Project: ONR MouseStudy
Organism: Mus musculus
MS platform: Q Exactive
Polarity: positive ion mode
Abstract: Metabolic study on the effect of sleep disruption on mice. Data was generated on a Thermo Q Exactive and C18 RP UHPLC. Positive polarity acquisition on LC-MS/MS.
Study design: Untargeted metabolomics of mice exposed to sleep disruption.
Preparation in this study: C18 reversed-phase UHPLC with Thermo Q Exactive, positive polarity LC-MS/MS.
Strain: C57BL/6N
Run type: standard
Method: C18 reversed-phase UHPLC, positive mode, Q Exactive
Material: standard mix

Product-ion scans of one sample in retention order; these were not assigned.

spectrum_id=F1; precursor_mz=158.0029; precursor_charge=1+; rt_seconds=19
MZ,Intensity
146.9614,86
128.9507,113
125.0026,1000
111.9684,69
106.9920,459
97.0077,341
84.9598,136
79.0214,331
78.9973,73
55.9349,107

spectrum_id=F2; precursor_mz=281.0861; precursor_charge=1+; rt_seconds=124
MZ,Intensity
281.0865,711
206.0388,808
205.0467,1000
204.0437,964
158.0067,381
157.0149,436
156.0113,449
125.0905,463
124.0869,985
108.0443,521

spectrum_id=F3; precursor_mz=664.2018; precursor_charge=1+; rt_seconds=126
MZ,Intensity
387.1235,142
386.1211,804
368.1106,187
342.1309,175
324.1201,115
229.1029,77
228.0996,809
211.0925,104
210.0889,1000
207.0264,191

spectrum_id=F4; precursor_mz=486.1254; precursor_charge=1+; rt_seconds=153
MZ,Intensity
486.1255,1000
453.6816,59
397.2145,63
350.8922,85
282.9051,61
244.9848,56
234.9870,56
90.9767,215
50.9274,49

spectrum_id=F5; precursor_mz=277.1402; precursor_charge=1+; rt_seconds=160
MZ,Intensity
277.1407,1000
235.1701,113
231.9324,59
213.9223,387
90.9765,60

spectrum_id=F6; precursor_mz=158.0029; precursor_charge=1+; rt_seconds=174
MZ,Intensity
153.9558,161
146.9612,264
135.9453,185
128.9507,374
125.9609,83
125.0024,1000
106.9919,482
97.0076,349
88.9684,94
55.9349,307

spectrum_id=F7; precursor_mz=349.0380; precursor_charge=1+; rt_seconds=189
MZ,Intensity
349.0367,1000
330.0537,533
311.0813,193
302.0932,76
175.9079,64
156.0114,85
140.9963,53
77.0119,55

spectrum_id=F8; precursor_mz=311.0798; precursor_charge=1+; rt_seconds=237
MZ,Intensity
311.0799,373
288.9279,60
284.0911,660
282.0749,85
266.0809,1000
245.1028,52
238.0864,135
156.0771,246
156.0112,263
80.9480,64

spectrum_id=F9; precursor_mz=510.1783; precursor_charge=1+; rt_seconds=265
MZ,Intensity
510.1815,736
324.1455,75
323.1395,317
293.1614,135
292.1556,1000
291.1484,320
277.1335,86
200.1061,192
60.9604,55

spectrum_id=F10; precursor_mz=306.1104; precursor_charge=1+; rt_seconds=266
MZ,Intensity
306.1089,1000
90.9766,136
59.0495,22

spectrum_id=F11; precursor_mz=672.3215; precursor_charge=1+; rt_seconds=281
MZ,Intensity
315.1410,71
314.1377,398
287.1099,57
286.1067,359
269.0995,152
268.0963,1000

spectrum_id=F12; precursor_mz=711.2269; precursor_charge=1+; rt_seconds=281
MZ,Intensity
417.1045,43
416.1015,227
399.0940,193
398.0909,1000
370.0596,57
316.0851,138

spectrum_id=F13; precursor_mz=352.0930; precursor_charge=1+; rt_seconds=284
MZ,Intensity
352.0960,1000
342.1170,123
334.1034,166
333.1122,284
328.1010,24
319.0977,29
268.0958,28
230.1405,47
90.9766,290
80.9481,107

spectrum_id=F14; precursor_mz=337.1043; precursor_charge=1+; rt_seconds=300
MZ,Intensity
337.1039,1000
80.9478,8

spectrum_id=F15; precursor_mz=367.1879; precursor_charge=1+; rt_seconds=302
MZ,Intensity
367.1884,1000
320.2559,64
307.7213,52
234.1104,51
131.0494,49
96.9017,47
90.9766,331
80.8795,44
56.0284,39

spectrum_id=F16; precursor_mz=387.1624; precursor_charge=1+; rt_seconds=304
MZ,Intensity
342.1334,102
341.1308,1000
323.1208,367
190.9528,641
172.9426,840
154.9323,385
136.9216,82
133.0858,84
89.0596,91
56.9653,99
